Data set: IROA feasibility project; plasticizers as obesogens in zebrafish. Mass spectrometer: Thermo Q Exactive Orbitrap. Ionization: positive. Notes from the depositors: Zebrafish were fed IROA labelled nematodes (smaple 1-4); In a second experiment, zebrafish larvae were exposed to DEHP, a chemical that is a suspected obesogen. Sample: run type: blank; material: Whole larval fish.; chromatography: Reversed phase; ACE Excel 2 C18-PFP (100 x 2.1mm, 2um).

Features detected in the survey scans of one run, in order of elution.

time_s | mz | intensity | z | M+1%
188 | 113.060 | 3.0e5 | 1 | 6
188 | 90.977 | 1.7e5 | - | -
188 | 131.070 | 1.0e5 | 1 | 10
199 | 90.977 | 1.6e5 | - | -
201 | 90.504 | 3.8e4 | - | -
203 | 187.098 | 1.8e5 | - | -
203 | 272.053 | 6.4e4 | - | -
203 | 125.069 | 5.2e4 | - | -
203 | 136.076 | 4.2e4 | - | -
203 | 210.083 | 1.7e5 | 1 | 2
203 | 165.054 | 7.6e4 | 1 | 13
203 | 153.064 | 4.8e4 | - | -
204 | 123.044 | 4.5e4 | - | -
204 | 102.535 | 4.1e4 | - | -
204 | 129.064 | 1.1e5 | - | -
204 | 190.105 | 6.6e4 | - | -
205 | 89.034 | 1.3e5 | - | -
206 | 113.023 | 5.9e4 | - | -
210 | 90.977 | 1.6e5 | - | -
212 | 130.017 | 7.3e4 | - | -
216 | 101.060 | 1.3e5 | 1 | 8
216 | 147.065 | 1.1e5 | 1 | 8
216 | 164.092 | 4.4e4 | - | -
216 | 169.047 | 1.7e5 | 1 | 6
216 | 122.528 | 6.6e4 | - | -
216 | 131.533 | 5.2e4 | - | -
220 | 137.987 | 1.1e5 | - | -
224 | 147.989 | 4.3e4 | - | -
227 | 224.110 | 7.0e4 | - | -
228 | 232.128 | 1.4e5 | - | -
229 | 81.014 | 5.2e4 | - | -
230 | 88.525 | 1.1e5 | - | -
230 | 236.110 | 3.8e4 | 1 | 17
231 | 244.129 | 6.3e4 | - | -
235 | 90.977 | 1.8e5 | - | -
235 | 248.124 | 6.8e4 | - | -
236 | 125.058 | 1.4e5 | 1 | 7
236 | 103.075 | 4.8e4 | - | -
237 | 140.982 | 7.0e4 | - | -
239 | 139.087 | 8.0e4 | - | -
241 | 141.978 | 1.1e5 | - | -
242 | 125.003 | 6.1e4 | - | -
249 | 99.044 | 9.8e4 | - | -
249 | 139.037 | 6.4e4 | - | -
249 | 163.965 | 4.4e4 | - | -
251 | 173.078 | 2.8e5 | 1 | 7
252 | 151.096 | 1.1e5 | 1 | 7
252 | 118.942 | 4.0e4 | - | -
256 | 90.977 | 1.7e5 | - | -
256 | 138.986 | 9.1e4 | - | -
261 | 154.941 | 4.5e4 | - | -
261 | 134.987 | 4.0e4 | - | -
265 | 88.076 | 8.8e4 | - | -
266 | 90.020 | 7.8e4 | - | -
271 | 139.087 | 4.2e4 | - | -
278 | 160.973 | 4.8e4 | - | -
282 | 126.998 | 5.3e4 | - | -
287 | 90.977 | 1.7e5 | - | -
288 | 99.003 | 8.5e4 | - | -
288 | 145.954 | 4.2e4 | - | -
292 | 90.977 | 1.6e5 | - | -
295 | 106.992 | 6.6e4 | - | -
295 | 157.973 | 1.0e5 | - | -
298 | 79.520 | 9.5e4 | - | -
298 | 146.029 | 6.0e4 | - | -
299 | 100.112 | 9.3e4 | - | -
301 | 79.520 | 8.7e4 | - | -
302 | 116.966 | 1.6e5 | - | -
303 | 142.962 | 5.4e4 | - | -
305 | 143.054 | 3.9e4 | - | -
305 | 98.984 | 2.9e5 | - | -
305 | 90.977 | 1.6e5 | - | -
307 | 105.003 | 5.9e4 | - | -
307 | 88.076 | 9.0e4 | - | -
311 | 166.986 | 8.0e4 | - | -
311 | 97.008 | 4.3e4 | - | -
311 | 140.996 | 3.8e4 | - | -
315 | 92.010 | 3.8e4 | - | -
318 | 161.969 | 1.0e5 | - | -
319 | 148.976 | 3.1e5 | - | -
320 | 120.981 | 1.8e5 | - | -
320 | 89.034 | 1.3e5 | - | -
321 | 190.002 | 5.4e4 | - | -
322 | 200.972 | 6.9e4 | - | -
324 | 90.977 | 1.6e5 | - | -
326 | 89.034 | 1.3e5 | - | -
331 | 167.977 | 9.6e4 | - | -
332 | 89.035 | 1.3e5 | - | -
333 | 79.520 | 7.9e4 | - | -
336 | 150.014 | 1.5e5 | - | -
336 | 91.524 | 4.7e4 | - | -
336 | 184.985 | 2.5e5 | - | -
337 | 174.052 | 4.5e4 | - | -
341 | 186.980 | 9.8e4 | - | -
343 | 81.014 | 6.2e4 | - | -
346 | 82.022 | 3.7e4 | - | -
347 | 83.536 | 5.6e4 | - | -
348 | 151.035 | 1.7e5 | - | -
348 | 129.052 | 4.0e4 | - | -
349 | 158.003 | 1.9e5 | - | -
351 | 211.002 | 6.1e4 | - | -
352 | 83.022 | 2.5e5 | - | -
352 | 83.037 | 5.0e4 | - | -
354 | 79.520 | 9.8e4 | - | -
354 | 122.547 | 7.2e4 | - | -
354 | 90.504 | 5.5e4 | - | -
354 | 83.022 | 2.3e5 | - | -
354 | 90.976 | 1.7e5 | - | -
354 | 90.550 | 5.0e4 | - | -
355 | 107.033 | 4.8e4 | - | -
355 | 220.116 | 3.7e4 | 1 | 20
355 | 228.133 | 7.4e4 | - | -
357 | 134.045 | 1.3e5 | - | -
357 | 77.999 | 3.7e4 | - | -
358 | 83.037 | 5.3e4 | - | -
359 | 90.548 | 6.0e4 | - | -
360 | 195.968 | 9.1e4 | - | -
360 | 88.521 | 6.8e4 | - | -
360 | 82.022 | 4.9e4 | - | -
361 | 224.127 | 5.8e4 | - | -
362 | 77.999 | 4.9e4 | - | -
363 | 83.536 | 8.6e4 | - | -
363 | 83.022 | 1.4e5 | - | -
364 | 202.179 | 3.1e5 | 1 | 12
365 | 157.083 | 3.6e5 | 1 | 7
366 | 83.037 | 6.4e4 | - | -
367 | 77.999 | 4.6e4 | - | -
367 | 171.099 | 5.0e4 | - | -
367 | 83.536 | 8.7e4 | - | -
369 | 83.037 | 5.6e4 | - | -
369 | 90.503 | 6.2e4 | - | -
369 | 122.547 | 5.8e4 | - | -
370 | 70.514 | 4.0e4 | - | -
370 | 129.536 | 1.0e5 | - | -
370 | 124.076 | 7.4e4 | - | -
371 | 125.060 | 2.0e5 | 1 | 8
371 | 183.062 | 1.9e5 | 1 | 9
371 | 143.070 | 7.4e4 | - | -
371 | 90.503 | 6.8e4 | - | -
371 | 239.088 | 4.2e4 | - | -
371 | 161.081 | 5.3e4 | - | -
373 | 85.076 | 7.6e4 | - | -
373 | 77.999 | 6.0e4 | - | -
373 | 195.110 | 1.1e5 | - | -
373 | 156.102 | 1.1e5 | 1 | 10
373 | 173.129 | 7.1e4 | - | -
373 | 83.037 | 7.3e4 | - | -
373 | 90.550 | 6.0e4 | - | -
374 | 83.536 | 8.3e4 | - | -
374 | 96.526 | 3.9e4 | - | -
374 | 92.522 | 2.8e5 | - | -
374 | 143.118 | 5.8e4 | - | -
375 | 88.076 | 1.0e5 | - | -
376 | 79.520 | 8.7e4 | - | -
376 | 108.518 | 5.5e4 | - | -
376 | 103.131 | 4.8e4 | - | -
376 | 100.529 | 4.3e4 | - | -
376 | 256.057 | 8.2e4 | - | -
376 | 84.081 | 6.4e4 | - | -
376 | 164.994 | 6.2e4 | - | -
376 | 141.071 | 5.0e4 | - | -
377 | 125.097 | 2.3e5 | - | -
377 | 113.069 | 7.0e4 | - | -
377 | 170.100 | 7.0e4 | - | -
377 | 162.002 | 5.3e4 | - | -
377 | 108.536 | 5.3e4 | - | -
377 | 97.074 | 4.2e4 | - | -
377 | 113.963 | 3.4e5 | - | -
377 | 155.080 | 2.6e5 | - | -
377 | 109.074 | 2.2e5 | - | -
377 | 194.088 | 2.0e5 | - | -
377 | 137.069 | 1.9e5 | - | -
377 | 173.103 | 1.0e5 | - | -
377 | 177.957 | 7.8e4 | - | -
377 | 77.999 | 6.7e4 | - | -
377 | 138.091 | 9.6e4 | - | -
377 | 76.039 | 4.7e4 | - | -
377 | 97.074 | 4.1e4 | - | -
378 | 111.541 | 4.4e4 | - | -
378 | 163.997 | 3.9e4 | - | -
378 | 131.081 | 2.7e5 | - | -
378 | 129.066 | 9.3e4 | - | -
378 | 75.055 | 5.0e4 | - | -
378 | 100.529 | 4.4e4 | - | -
378 | 102.055 | 8.9e4 | - | -
379 | 77.999 | 7.8e4 | - | -
379 | 191.139 | 5.8e4 | - | -
379 | 161.003 | 5.8e4 | - | -
380 | 70.514 | 4.2e4 | - | -
380 | 118.123 | 1.9e5 | 1 | 6
380 | 173.078 | 4.3e4 | - | -
381 | 81.014 | 5.3e4 | - | -
381 | 88.039 | 4.0e4 | - | -
383 | 190.993 | 6.9e4 | - | -
383 | 87.004 | 5.0e4 | - | -
383 | 191.138 | 4.2e4 | - | -
383 | 133.097 | 4.0e4 | - | -
384 | 108.081 | 1.8e5 | 1 | 8
384 | 135.041 | 6.3e4 | - | -
385 | 131.974 | 7.0e4 | - | -
385 | 113.060 | 3.0e5 | - | -
386 | 119.001 | 8.7e4 | - | -
386 | 110.096 | 5.1e4 | - | -
387 | 77.999 | 6.9e4 | - | -
388 | 115.039 | 4.0e4 | - | -
388 | 116.546 | 5.4e4 | - | -
389 | 143.040 | 1.3e5 | - | -
389 | 90.550 | 6.9e4 | - | -
389 | 135.102 | 4.7e4 | - | -
389 | 77.999 | 7.3e4 | - | -
389 | 165.113 | 5.7e4 | - | -
390 | 83.037 | 7.0e4 | - | -
390 | 241.104 | 4.6e4 | - | -
390 | 370.245 | 5.9e4 | 1 | 24
390 | 128.107 | 4.7e4 | - | -
390 | 185.627 | 2.9e5 | 2 | 23
391 | 212.111 | 2.7e5 | 1 | 12
391 | 202.099 | 6.3e4 | - | -
391 | 124.037 | 5.6e4 | - | -
391 | 218.122 | 4.2e4 | - | -
391 | 258.144 | 3.8e4 | - | -
391 | 123.080 | 1.5e5 | - | -
392 | 90.521 | 9.5e4 | - | -
393 | 241.104 | 3.7e4 | - | -
394 | 97.515 | 1.4e5 | - | -
394 | 150.091 | 8.1e4 | 1 | 12
394 | 77.999 | 7.2e4 | - | -
394 | 122.547 | 2.3e5 | - | -
394 | 140.107 | 1.2e5 | 1 | 10
395 | 70.514 | 4.9e4 | - | -
396 | 85.076 | 1.1e5 | - | -
396 | 90.521 | 8.8e4 | - | -
396 | 87.092 | 6.1e4 | - | -
396 | 90.550 | 6.2e4 | - | -
396 | 158.117 | 5.3e4 | - | -
397 | 83.037 | 7.3e4 | - | -
397 | 110.044 | 6.7e4 | - | -
397 | 128.054 | 3.2e5 | - | -
397 | 201.043 | 1.1e5 | 1 | 8
397 | 159.112 | 1.0e5 | - | -
397 | 98.536 | 8.6e4 | - | -
397 | 119.551 | 7.2e4 | - | -
397 | 118.030 | 5.4e4 | - | -
397 | 108.043 | 4.3e4 | - | -
397 | 111.060 | 4.0e4 | - | -
397 | 117.048 | 4.0e4 | - | -
398 | 115.075 | 1.0e5 | - | -
398 | 139.562 | 8.9e4 | - | -
398 | 197.078 | 5.5e4 | - | -
398 | 83.037 | 5.9e4 | - | -
398 | 124.087 | 1.4e5 | - | -
398 | 216.099 | 4.7e4 | - | -
399 | 240.179 | 1.9e5 | 1 | 13
399 | 212.149 | 9.5e4 | - | -
399 | 205.154 | 3.9e4 | - | -
399 | 126.044 | 4.1e4 | - | -
400 | 134.045 | 3.0e5 | 1 | 4
400 | 166.122 | 9.0e4 | - | -
401 | 231.125 | 8.7e4 | - | -
401 | 83.037 | 8.0e4 | - | -
401 | 77.999 | 7.0e4 | - | -
401 | 144.065 | 4.7e4 | - | -
402 | 88.076 | 1.0e5 | - | -
403 | 244.129 | 2.3e5 | - | -
403 | 236.110 | 9.9e4 | 1 | 16
403 | 83.037 | 7.9e4 | - | -
403 | 90.550 | 7.3e4 | - | -
403 | 150.091 | 1.6e5 | 1 | 8
404 | 128.118 | 5.1e4 | - | -
404 | 77.999 | 7.1e4 | - | -
404 | 90.521 | 9.6e4 | - | -
405 | 234.123 | 9.8e4 | 1 | 15
405 | 189.076 | 5.0e4 | - | -
405 | 171.065 | 4.6e4 | - | -
405 | 111.092 | 3.7e4 | - | -
405 | 186.185 | 4.0e4 | - | -
406 | 100.076 | 4.5e4 | - | -
406 | 77.999 | 7.8e4 | - | -
406 | 73.532 | 4.7e4 | - | -
406 | 236.110 | 1.7e5 | 1 | 18
407 | 152.107 | 1.3e5 | - | -
407 | 99.014 | 1.3e5 | - | -
407 | 128.951 | 4.0e4 | - | -
408 | 247.167 | 1.1e5 | - | -
408 | 159.065 | 8.4e4 | - | -
408 | 186.149 | 5.9e4 | - | -
409 | 248.124 | 2.1e5 | - | -
409 | 240.105 | 1.1e5 | 1 | 14
409 | 180.159 | 8.6e4 | - | -
409 | 116.546 | 4.7e4 | - | -
410 | 152.128 | 6.6e4 | - | -
410 | 117.091 | 5.0e4 | - | -
410 | 89.060 | 4.2e4 | - | -
410 | 201.073 | 4.1e4 | - | -
411 | 82.022 | 1.1e5 | - | -
411 | 90.548 | 9.5e4 | - | -
411 | 171.062 | 5.9e4 | - | -
411 | 165.113 | 8.9e4 | - | -
411 | 187.094 | 7.0e4 | - | -
411 | 137.096 | 3.9e4 | - | -
411 | 170.118 | 1.0e5 | - | -
411 | 83.037 | 7.7e4 | - | -
411 | 123.093 | 5.0e4 | - | -
412 | 100.510 | 1.7e5 | - | -
412 | 211.094 | 9.1e4 | - | -
412 | 152.107 | 4.8e4 | - | -
413 | 266.121 | 2.5e5 | 1 | 18
413 | 273.135 | 5.0e4 | - | -
413 | 142.123 | 4.7e4 | - | -
413 | 180.102 | 4.5e4 | - | -
413 | 231.125 | 8.8e4 | - | -
413 | 79.520 | 7.0e4 | - | -
413 | 90.506 | 6.5e4 | - | -
413 | 73.532 | 4.9e4 | - | -
414 | 156.042 | 3.0e5 | - | -
414 | 83.517 | 4.0e4 | - | -
414 | 210.112 | 1.4e5 | - | -
414 | 134.036 | 4.2e4 | - | -
414 | 129.055 | 1.9e5 | 1 | 6
414 | 125.031 | 6.5e4 | - | -
414 | 122.528 | 6.1e4 | - | -
414 | 112.048 | 4.0e4 | - | -
414 | 113.523 | 3.7e4 | - | -
415 | 70.514 | 5.0e4 | - | -
415 | 90.503 | 8.7e4 | - | -
415 | 83.537 | 7.8e4 | - | -
417 | 186.956 | 1.4e5 | - | -
417 | 183.098 | 1.2e5 | - | -
417 | 219.711 | 5.4e4 | - | -
417 | 90.507 | 5.0e4 | - | -
417 | 143.106 | 6.4e4 | - | -
418 | 82.022 | 1.2e5 | - | -
418 | 83.037 | 7.6e4 | - | -
418 | 89.507 | 1.9e5 | - | -
418 | 166.086 | 5.6e4 | - | -
419 | 85.076 | 1.0e5 | - | -
419 | 77.999 | 7.6e4 | - | -
419 | 260.124 | 3.8e4 | - | -
420 | 181.072 | 5.7e4 | - | -
420 | 229.104 | 3.8e4 | - | -
420 | 173.129 | 7.2e4 | - | -
420 | 224.127 | 6.9e4 | 1 | 12
421 | 70.514 | 4.0e4 | - | -
421 | 130.065 | 7.0e4 | - | -
421 | 178.123 | 3.0e5 | 1 | 13
421 | 168.065 | 9.6e4 | - | -
422 | 183.062 | 1.0e5 | - | -
422 | 83.536 | 1.0e5 | - | -
422 | 90.507 | 5.4e4 | - | -
422 | 83.517 | 4.7e4 | - | -
422 | 122.528 | 1.7e5 | - | -
422 | 134.037 | 1.4e5 | - | -
422 | 90.521 | 1.1e5 | - | -
422 | 77.999 | 6.7e4 | - | -
422 | 129.055 | 1.7e5 | - | -
422 | 111.044 | 1.6e5 | 1 | 3
422 | 101.060 | 9.0e4 | - | -
422 | 147.065 | 5.4e4 | - | -
422 | 169.047 | 4.8e4 | - | -
422 | 70.514 | 4.4e4 | - | -
423 | 256.129 | 4.4e4 | - | -
423 | 134.044 | 2.5e5 | 1 | 6
423 | 90.550 | 7.2e4 | - | -
424 | 256.175 | 2.0e5 | 1 | 11
424 | 284.206 | 7.5e4 | 1 | 16
424 | 274.140 | 4.7e4 | - | -
424 | 139.052 | 5.1e4 | - | -
425 | 168.102 | 5.2e4 | - | -
425 | 208.133 | 1.2e5 | 1 | 16
425 | 135.044 | 4.6e4 | - | -
425 | 123.049 | 4.1e4 | - | -
425 | 126.039 | 2.0e5 | - | -
425 | 123.536 | 1.1e5 | - | -
425 | 114.531 | 9.5e4 | - | -
425 | 126.554 | 4.4e4 | - | -
425 | 159.149 | 4.2e4 | - | -
425 | 83.037 | 6.4e4 | - | -
425 | 153.052 | 4.8e4 | - | -
425 | 131.070 | 4.2e4 | - | -
426 | 166.122 | 4.5e4 | - | -
428 | 83.037 | 7.3e4 | - | -
428 | 290.134 | 2.6e5 | - | -
428 | 282.115 | 1.1e5 | 1 | 22
429 | 185.128 | 5.4e4 | - | -
429 | 83.037 | 6.8e4 | - | -
429 | 83.517 | 4.8e4 | - | -
429 | 180.138 | 9.8e4 | 1 | 11
429 | 77.999 | 9.1e4 | - | -
430 | 241.104 | 3.9e4 | - | -
430 | 184.096 | 2.7e5 | 1 | 10
430 | 150.091 | 1.3e5 | 1 | 8
431 | 83.037 | 7.5e4 | - | -
431 | 141.807 | 6.3e4 | - | -
431 | 161.047 | 5.9e4 | - | -
431 | 96.526 | 5.4e4 | - | -
431 | 275.109 | 4.9e4 | - | -
432 | 212.206 | 7.3e4 | 2 | 30
432 | 274.140 | 9.4e4 | - | -
432 | 90.504 | 8.1e4 | - | -
432 | 266.121 | 5.4e4 | - | -
